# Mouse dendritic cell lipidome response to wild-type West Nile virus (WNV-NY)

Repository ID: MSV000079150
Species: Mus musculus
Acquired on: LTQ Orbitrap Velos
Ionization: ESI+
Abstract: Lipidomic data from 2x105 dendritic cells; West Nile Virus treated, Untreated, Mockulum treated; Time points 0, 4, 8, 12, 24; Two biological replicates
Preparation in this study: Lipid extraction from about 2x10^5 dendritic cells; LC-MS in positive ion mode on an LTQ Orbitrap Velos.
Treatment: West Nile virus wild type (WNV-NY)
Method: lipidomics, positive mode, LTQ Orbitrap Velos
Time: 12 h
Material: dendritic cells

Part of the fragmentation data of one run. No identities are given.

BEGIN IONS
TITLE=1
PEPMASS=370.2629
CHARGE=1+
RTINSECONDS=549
209.119 9
237.114 100
269.141 32
293.178 69
325.204 16
328.084 8
353.112 58
END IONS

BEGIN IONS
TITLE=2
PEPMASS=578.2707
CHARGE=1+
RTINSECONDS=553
128.028 5
369.194 24
435.266 3
451.226 3
520.276 25
522.251 8
560.245 100
561.270 11
END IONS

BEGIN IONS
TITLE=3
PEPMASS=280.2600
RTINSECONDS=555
95.086 2
137.089 2
146.812 2
187.930 2
230.766 2
245.219 4
263.231 25
272.996 2
280.257 100
END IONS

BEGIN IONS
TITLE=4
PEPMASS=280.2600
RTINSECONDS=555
164.194 3
243.175 4
244.240 4
245.208 37
262.211 16
263.228 100
END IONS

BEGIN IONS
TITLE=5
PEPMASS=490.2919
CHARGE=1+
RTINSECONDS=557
117.007 5
194.996 77
306.162 4
339.421 7
354.289 4
369.231 11
427.286 18
434.161 4
435.153 16
445.158 75
446.127 6
454.539 4
455.220 18
459.194 4
472.303 73
473.275 100
481.146 4
490.295 16
END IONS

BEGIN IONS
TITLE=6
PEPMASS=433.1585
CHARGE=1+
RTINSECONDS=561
91.055 1
98.985 1
133.103 1
147.118 9
151.017 1
159.082 1
161.134 1
163.017 1
189.166 2
215.145 2
223.054 3
226.989 1
245.000 17
279.117 3
321.032 7
377.095 12
433.158 100
END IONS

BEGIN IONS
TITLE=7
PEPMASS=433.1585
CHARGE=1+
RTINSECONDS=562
159.015 3
215.122 12
223.028 11
244.970 15
279.114 33
321.031 40
335.150 9
377.128 100
433.163 28
END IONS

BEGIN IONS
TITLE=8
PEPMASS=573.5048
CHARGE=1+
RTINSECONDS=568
278.305 3
388.397 9
402.421 4
442.372 12
459.434 39
473.454 5
475.443 8
503.557 4
521.483 8
538.481 30
555.462 100
556.538 38
564.892 11
565.670 5
END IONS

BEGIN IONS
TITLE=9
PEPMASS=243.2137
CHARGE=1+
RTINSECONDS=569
117.067 3
119.045 6
121.127 17
131.030 32
133.061 13
135.096 14
145.041 33
147.037 24
149.145 7
159.027 56
161.072 44
163.150 7
173.116 100
175.175 19
187.126 88
201.093 38
215.098 37
225.146 7
END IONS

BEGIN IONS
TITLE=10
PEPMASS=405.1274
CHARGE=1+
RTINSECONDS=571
345.171 3
349.046 100
387.229 20
388.259 4
END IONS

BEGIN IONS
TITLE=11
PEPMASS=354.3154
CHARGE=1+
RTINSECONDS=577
202.135 12
209.141 58
239.186 15
248.225 9
251.096 9
252.185 15
267.017 100
283.338 11
294.162 18
309.302 49
318.301 25
319.233 8
322.345 24
323.260 24
325.145 28
326.286 10
337.403 22
339.038 15
END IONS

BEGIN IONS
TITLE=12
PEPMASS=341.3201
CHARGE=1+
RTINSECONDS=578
251.148 8
267.259 3
269.134 3
278.201 100
281.177 4
295.243 3
296.254 8
323.281 36
324.217 10
END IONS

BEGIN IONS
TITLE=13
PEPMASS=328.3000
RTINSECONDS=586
91.888 30
95.086 35
98.985 100
109.102 37
116.969 35
122.017 43
136.988 28
156.103 59
163.891 32
217.806 39
235.077 41
272.140 100
272.233 88
292.225 54
294.923 30
295.694 27
311.203 34
322.826 29
END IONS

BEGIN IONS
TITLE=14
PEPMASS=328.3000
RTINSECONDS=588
174.979 8
178.148 6
185.137 5
213.176 10
214.194 9
250.963 29
251.914 18
252.975 56
254.133 22
272.162 18
273.100 4
277.139 5
283.070 55
292.180 13
293.209 8
296.104 9
310.159 100
311.169 59
END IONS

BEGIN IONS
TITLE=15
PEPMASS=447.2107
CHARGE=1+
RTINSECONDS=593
95.027 5
147.118 4
161.075 4
165.033 48
241.065 15
297.129 25
353.191 100
391.147 42
447.211 87
END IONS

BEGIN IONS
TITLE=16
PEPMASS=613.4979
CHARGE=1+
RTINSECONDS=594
318.257 100
319.048 5
355.077 3
356.106 7
357.062 9
358.108 7
433.276 5
434.151 4
445.072 4
556.361 13
557.278 45
558.331 9
577.566 8
581.335 5
586.209 4
595.305 17
596.305 6
604.750 6
END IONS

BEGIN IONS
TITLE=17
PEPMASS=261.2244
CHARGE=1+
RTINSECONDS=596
121.062 4
135.050 8
145.082 3
147.049 5
149.068 11
159.058 3
161.076 5
163.085 18
173.092 7
177.121 8
187.088 6
233.151 6
243.153 100
END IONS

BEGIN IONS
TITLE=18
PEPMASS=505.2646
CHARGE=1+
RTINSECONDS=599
108.046 4
165.033 4
297.128 4
353.191 29
391.147 17
447.211 100
END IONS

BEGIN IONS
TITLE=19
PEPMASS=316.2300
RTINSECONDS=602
130.077 5
147.142 8
159.179 6
161.022 5
188.184 14
227.214 6
232.125 8
255.120 5
256.205 8
258.146 6
259.095 6
270.259 16
271.236 46
274.209 11
281.203 7
282.753 6
298.279 100
299.233 60
END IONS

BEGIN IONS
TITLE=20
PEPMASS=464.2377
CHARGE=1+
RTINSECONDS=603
194.006 4
194.984 14
229.019 7
240.042 4
258.009 17
313.030 5
401.276 8
407.099 14
408.148 40
409.162 6
419.418 6
429.052 5
433.188 5
434.298 5
435.223 100
446.484 39
447.223 78
455.215 15
END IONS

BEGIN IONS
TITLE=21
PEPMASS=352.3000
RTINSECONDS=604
147.041 5
165.064 79
189.240 7
192.123 4
237.136 5
251.118 5
285.221 6
288.152 6
292.267 12
293.076 4
294.208 100
296.167 5
307.320 20
316.231 12
317.352 4
320.303 9
334.315 18
335.294 27
END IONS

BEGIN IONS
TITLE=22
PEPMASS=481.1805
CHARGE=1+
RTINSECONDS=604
387.167 4
395.095 25
425.116 73
433.132 4
451.152 100
END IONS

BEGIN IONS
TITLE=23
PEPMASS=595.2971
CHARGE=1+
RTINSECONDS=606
108.045 13
108.060 5
136.822 5
160.112 5
221.920 5
242.946 4
253.750 5
299.921 5
425.117 7
449.335 5
451.170 20
456.337 4
481.180 100
502.108 15
END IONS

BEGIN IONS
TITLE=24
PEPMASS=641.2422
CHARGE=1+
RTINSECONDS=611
116.969 48
195.038 100
353.191 11
391.147 5
447.211 20
END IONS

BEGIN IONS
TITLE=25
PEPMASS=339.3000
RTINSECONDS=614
249.193 10
251.182 4
255.043 14
267.157 23
276.228 9
279.296 7
280.350 5
283.131 9
285.319 5
293.270 11
294.218 100
295.186 8
303.297 5
307.248 11
311.271 7
321.267 56
322.187 16
323.249 4
END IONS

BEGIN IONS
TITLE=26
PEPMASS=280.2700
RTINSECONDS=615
95.087 6
109.102 7
114.093 4
121.102 3
123.118 5
128.108 4
135.118 4
142.124 4
149.134 4
151.150 4
163.150 3
165.166 5
170.156 3
179.181 5
184.171 3
245.229 32
263.240 57
280.267 100
END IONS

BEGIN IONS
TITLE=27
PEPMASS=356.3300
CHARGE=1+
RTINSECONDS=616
255.152 7
265.216 8
266.220 7
267.062 7
268.091 16
269.148 16
270.232 14
284.327 11
293.222 27
310.176 10
311.193 35
320.305 13
324.172 9
326.151 18
328.315 9
338.282 60
339.245 100
348.276 7
END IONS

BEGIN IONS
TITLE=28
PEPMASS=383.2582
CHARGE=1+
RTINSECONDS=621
237.227 9
239.258 6
278.317 11
281.274 5
293.249 5
296.211 39
297.078 7
311.301 9
323.328 11
325.391 10
327.180 13
337.247 12
338.317 13
339.284 8
347.207 22
351.292 34
365.248 100
366.279 25
END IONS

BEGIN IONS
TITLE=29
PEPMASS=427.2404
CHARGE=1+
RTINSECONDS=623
185.141 6
265.215 21
321.249 9
325.203 8
327.335 12
335.252 12
337.193 17
341.202 6
355.346 100
381.359 13
382.415 14
383.273 15
391.269 18
395.260 17
397.185 24
409.279 87
410.218 16
418.784 16
END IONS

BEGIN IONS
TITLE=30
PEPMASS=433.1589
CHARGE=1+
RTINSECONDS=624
98.985 3
133.103 1
147.119 9
151.017 1
159.082 1
161.134 1
163.017 1
189.166 2
215.145 2
223.055 3
226.989 1
245.000 18
279.118 3
321.032 7
377.096 12
433.159 100
END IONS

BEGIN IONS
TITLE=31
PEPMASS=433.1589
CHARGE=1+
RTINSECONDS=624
215.114 10
222.987 10
244.964 14
279.077 34
321.005 40
322.854 4
335.117 10
377.076 100
433.160 28
END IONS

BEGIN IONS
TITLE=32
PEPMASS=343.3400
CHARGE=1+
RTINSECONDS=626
173.158 11
195.242 9
211.138 10
227.174 14
239.123 10
240.286 19
243.115 29
273.064 9
280.244 56
283.296 10
296.334 9
298.193 63
299.192 10
307.268 28
313.003 31
313.946 12
325.202 100
326.257 23
END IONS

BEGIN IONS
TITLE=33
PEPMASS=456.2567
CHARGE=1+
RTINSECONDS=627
148.160 17
156.836 17
159.069 15
184.167 15
202.926 21
227.742 18
242.194 16
260.789 20
275.124 15
275.132 14
405.260 18
410.281 100
424.036 14
440.456 19
END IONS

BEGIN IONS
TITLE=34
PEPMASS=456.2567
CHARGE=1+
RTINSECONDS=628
324.345 9
351.329 7
369.222 23
384.364 8
392.440 15
393.312 29
396.264 13
410.326 100
411.266 51
412.249 18
420.324 11
421.354 19
428.434 7
438.376 57
439.325 95
440.231 9
447.186 15
447.850 16
END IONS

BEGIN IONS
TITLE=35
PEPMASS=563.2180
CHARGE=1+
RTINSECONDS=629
194.962 100
369.178 4
431.210 12
448.707 13
451.220 35
452.969 4
460.392 5
474.293 4
481.448 5
503.320 7
505.254 6
507.308 11
509.850 6
518.341 5
531.266 9
545.513 33
546.449 9
551.767 5
END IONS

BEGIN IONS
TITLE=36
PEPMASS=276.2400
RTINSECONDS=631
119.087 4
121.103 7
133.103 5
135.118 12
147.118 9
149.134 12
159.118 4
161.134 26
163.150 10
171.119 3
173.134 3
175.150 27
189.129 3
217.198 17
231.213 13
241.198 33
258.224 4
259.208 100
END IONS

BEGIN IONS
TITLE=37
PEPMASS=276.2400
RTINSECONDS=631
161.063 6
163.065 3
175.082 8
231.139 4
241.153 20
258.210 13
259.195 100
END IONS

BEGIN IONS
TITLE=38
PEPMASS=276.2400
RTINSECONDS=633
161.099 6
175.135 8
231.267 3
241.161 18
258.217 11
259.163 100
END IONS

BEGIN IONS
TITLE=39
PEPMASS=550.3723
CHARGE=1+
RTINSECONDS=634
369.916 14
373.060 15
392.150 14
460.341 25
463.190 19
476.367 15
487.456 39
490.317 26
494.158 18
496.516 14
505.403 72
506.148 26
515.298 51
518.188 23
519.201 17
532.379 100
533.300 92
541.066 19
END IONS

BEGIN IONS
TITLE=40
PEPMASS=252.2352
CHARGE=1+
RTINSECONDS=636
121.050 5
122.149 6
137.122 3
156.117 3
168.167 4
176.143 12
193.211 5
196.107 6
206.238 8
207.218 4
234.171 29
235.201 100
243.243 9
END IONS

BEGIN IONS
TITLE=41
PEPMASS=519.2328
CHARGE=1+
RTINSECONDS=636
181.028 2
203.085 3
233.096 39
313.123 3
331.134 3
369.187 13
387.198 3
463.169 46
519.233 100
END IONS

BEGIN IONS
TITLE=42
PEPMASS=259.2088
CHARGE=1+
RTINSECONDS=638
145.023 5
159.076 4
161.079 10
171.075 7
173.062 5
175.098 39
185.159 5
189.071 9
199.109 4
217.148 4
231.167 23
241.117 100
END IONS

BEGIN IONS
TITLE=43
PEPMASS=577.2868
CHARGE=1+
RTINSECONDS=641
115.979 5
128.108 6
138.829 4
218.162 4
283.159 5
287.120 4
324.992 8
369.183 8
390.888 4
394.973 4
457.085 8
463.168 6
474.717 5
489.113 8
513.151 15
519.232 100
521.138 8
545.175 17
END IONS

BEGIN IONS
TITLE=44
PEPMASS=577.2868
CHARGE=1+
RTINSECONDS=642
519.307 100
521.034 14
545.313 14
559.379 5
568.734 5
END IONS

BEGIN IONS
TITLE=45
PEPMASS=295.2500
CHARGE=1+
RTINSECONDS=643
156.185 4
176.200 3
196.178 9
197.236 10
241.184 5
242.199 12
259.219 22
260.204 58
276.248 19
277.228 100
278.216 63
END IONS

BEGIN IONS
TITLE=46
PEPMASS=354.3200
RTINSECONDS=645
103.076 100
119.071 5
163.135 4
178.193 4
195.209 3
202.830 3
296.325 3
298.128 4
318.246 3
END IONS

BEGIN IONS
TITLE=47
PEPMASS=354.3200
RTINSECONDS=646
103.062 100
175.156 32
267.012 27
270.159 3
282.202 9
292.280 3
294.169 11
295.171 5
297.256 5
298.147 19
308.386 5
309.203 22
313.262 4
318.178 13
319.292 6
322.224 6
336.259 55
337.274 55
END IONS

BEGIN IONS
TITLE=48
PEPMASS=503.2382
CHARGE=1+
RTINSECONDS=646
133.043 19
147.118 4
151.053 7
165.033 63
175.017 4
231.080 5
241.065 10
297.128 14
315.139 46
353.191 100
371.202 12
447.174 11
503.237 35
END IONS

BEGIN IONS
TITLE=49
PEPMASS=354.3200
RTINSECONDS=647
103.092 100
175.109 47
196.092 6
267.073 10
280.183 9
282.160 14
291.271 7
295.202 10
296.215 13
298.135 21
309.260 38
310.101 11
318.334 20
322.224 5
323.331 7
326.220 11
336.233 92
337.268 56
END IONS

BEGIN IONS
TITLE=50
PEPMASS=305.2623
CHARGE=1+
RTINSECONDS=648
89.098 4
151.045 22
179.112 6
243.240 3
248.034 4
249.022 100
259.159 5
273.166 11
277.206 4
287.198 29
288.300 8
305.266 9
END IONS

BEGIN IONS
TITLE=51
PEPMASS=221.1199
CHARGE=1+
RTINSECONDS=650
111.124 4
133.068 5
137.079 6
151.146 7
165.118 66
179.152 20
193.156 28
203.184 100
204.171 3
END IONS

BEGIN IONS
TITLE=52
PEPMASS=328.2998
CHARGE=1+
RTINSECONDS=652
177.082 5
216.044 5
251.011 14
252.113 12
252.992 35
254.250 19
268.326 7
272.258 10
273.340 5
275.259 8
282.238 8
283.290 50
292.138 27
293.134 6
296.269 11
297.205 5
310.277 38
311.261 100
END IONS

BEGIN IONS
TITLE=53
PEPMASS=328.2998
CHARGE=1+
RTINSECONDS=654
174.931 4
236.288 4
251.026 24
252.089 12
252.896 51
254.229 26
265.151 10
268.217 5
272.200 6
275.198 3
282.243 9
283.167 61
286.281 3
292.259 23
296.141 11
301.010 3
310.196 49
311.193 100
END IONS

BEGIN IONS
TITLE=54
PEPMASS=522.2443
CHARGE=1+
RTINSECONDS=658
260.995 9
289.027 3
337.027 25
393.090 100
421.122 28
449.154 12
477.185 26
END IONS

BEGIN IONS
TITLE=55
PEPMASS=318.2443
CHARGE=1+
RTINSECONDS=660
194.198 8
206.242 4
273.203 6
283.217 3
300.315 100
301.212 45
END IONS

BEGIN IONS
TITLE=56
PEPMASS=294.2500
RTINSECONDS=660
99.082 11
135.118 5
145.103 5
149.134 3
151.114 16
161.134 12
163.114 6
170.120 8
175.150 4
179.145 16
196.172 16
231.213 6
241.198 10
249.224 4
259.209 23
276.236 9
277.220 100
294.246 67
END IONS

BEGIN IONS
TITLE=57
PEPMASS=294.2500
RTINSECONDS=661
156.066 4
170.062 20
196.094 10
241.140 9
259.168 41
276.208 90
277.183 100
END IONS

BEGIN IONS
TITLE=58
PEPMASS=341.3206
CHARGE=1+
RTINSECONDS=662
95.087 21
109.066 7
109.102 10
114.093 11
121.103 9
135.118 9
137.098 7
151.114 10
187.150 31
196.135 15
205.161 29
223.171 100
233.155 10
249.224 10
251.167 18
269.177 7
277.219 16
341.316 13
END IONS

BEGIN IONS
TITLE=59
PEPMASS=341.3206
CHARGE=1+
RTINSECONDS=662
114.144 4
180.153 3
196.106 25
207.206 4
223.120 22
251.209 18
252.231 3
269.237 6
277.333 7
278.217 100
279.282 6
293.210 26
294.347 6
295.276 4
296.267 21
309.193 4
323.232 48
324.209 11
END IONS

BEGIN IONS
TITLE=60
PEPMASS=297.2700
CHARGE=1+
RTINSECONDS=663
95.087 68
97.103 26
109.102 66
121.103 19
122.106 16
123.118 37
135.118 19
136.122 16
179.181 29
189.166 34
221.099 74
225.188 19
243.199 68
244.216 23
252.118 30
262.227 54
279.255 16
280.238 100
END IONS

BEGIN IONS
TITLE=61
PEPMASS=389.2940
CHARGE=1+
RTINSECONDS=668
214.125 3
269.193 3
299.280 4
315.305 5
326.278 13
331.223 3
332.087 6
333.173 9
343.327 13
344.319 21
347.289 4
357.268 5
361.218 7
371.273 100
372.364 18
373.303 4
380.468 6
END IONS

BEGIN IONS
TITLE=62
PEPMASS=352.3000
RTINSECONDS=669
253.180 6
273.044 6
278.148 7
279.229 8
292.286 7
293.276 9
294.313 25
296.028 16
306.352 9
307.263 26
310.162 8
316.359 20
317.218 15
320.222 15
332.252 5
334.259 79
335.229 100
343.248 6
END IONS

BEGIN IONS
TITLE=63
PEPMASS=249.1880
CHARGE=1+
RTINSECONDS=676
133.073 7
135.069 9
139.093 11
147.101 8
149.123 9
153.067 18
165.069 11
167.133 9
175.129 7
179.130 7
189.149 47
193.076 26
203.143 79
207.171 21
213.156 17
217.088 7
231.156 100
232.073 10
END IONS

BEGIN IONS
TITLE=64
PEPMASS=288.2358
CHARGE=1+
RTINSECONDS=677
106.070 54
162.132 5
177.165 13
178.056 9
185.221 4
192.208 7
200.189 4
204.113 8
215.229 6
227.214 25
230.109 4
241.121 8
245.308 23
246.209 12
256.236 8
260.189 6
270.228 63
271.268 100
END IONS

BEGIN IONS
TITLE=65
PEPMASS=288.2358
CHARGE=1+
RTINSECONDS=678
106.104 33
178.147 5
214.151 3
227.200 16
228.153 6
232.194 4
245.299 12
256.150 5
260.285 8
269.243 12
270.251 35
271.250 100
273.211 4
279.030 3
END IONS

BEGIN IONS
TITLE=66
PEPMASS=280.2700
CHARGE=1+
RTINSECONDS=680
95.087 17
97.102 8
109.102 17
114.093 8
121.103 8
123.118 11
128.108 7
133.103 7
135.118 8
147.118 7
149.134 8
161.134 7
163.150 7
165.166 8
179.182 7
245.229 55
263.240 74
280.267 100
END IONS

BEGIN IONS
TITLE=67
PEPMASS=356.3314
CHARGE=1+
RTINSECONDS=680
126.967 32
156.875 44
186.130 39
238.192 40
285.011 64
286.014 100
320.840 37
326.221 39
END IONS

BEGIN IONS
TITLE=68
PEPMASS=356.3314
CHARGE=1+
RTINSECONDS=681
223.124 10
267.176 10
268.018 26
269.267 17
274.266 32
284.312 14
296.128 29
300.188 16
311.262 69
314.244 12
320.265 15
321.202 12
324.260 45
326.120 12
336.236 11
338.300 100
339.286 47
340.274 12
END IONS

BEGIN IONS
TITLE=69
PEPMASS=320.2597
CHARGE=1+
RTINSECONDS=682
221.105 4
239.001 4
246.198 4
260.162 5
262.203 7
275.195 6
285.275 7
288.135 5
292.247 8
302.281 46
303.214 100
303.858 7
END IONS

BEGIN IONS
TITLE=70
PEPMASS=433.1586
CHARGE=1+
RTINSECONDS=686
91.055 1
98.985 1
133.103 1
147.119 9
151.017 1
159.082 1
161.134 1
163.017 1
181.028 1
189.166 2
215.145 2
223.054 3
226.990 1
245.000 17
279.118 3
321.032 6
377.096 12
433.159 100
END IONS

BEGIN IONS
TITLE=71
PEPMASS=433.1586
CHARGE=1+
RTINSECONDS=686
215.114 10
222.999 11
244.931 16
279.090 33
321.001 41
335.186 10
377.078 100
433.163 29
END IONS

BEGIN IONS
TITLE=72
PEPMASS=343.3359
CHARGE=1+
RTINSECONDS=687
175.143 5
198.094 4
199.217 4
243.185 8
271.156 20
280.253 100
283.277 9
287.297 5
295.067 8
298.299 17
301.115 4
313.091 9
325.247 35
326.298 9
END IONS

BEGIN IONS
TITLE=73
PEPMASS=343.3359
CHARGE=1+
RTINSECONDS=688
243.156 11
259.262 3
271.218 12
280.207 100
283.308 3
297.252 6
298.248 8
325.189 26
326.322 6
END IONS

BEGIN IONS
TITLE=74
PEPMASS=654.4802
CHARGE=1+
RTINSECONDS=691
200.151 100
299.169 6
391.247 5
393.269 20
409.244 23
437.243 76
455.240 70
455.943 3
637.314 3
END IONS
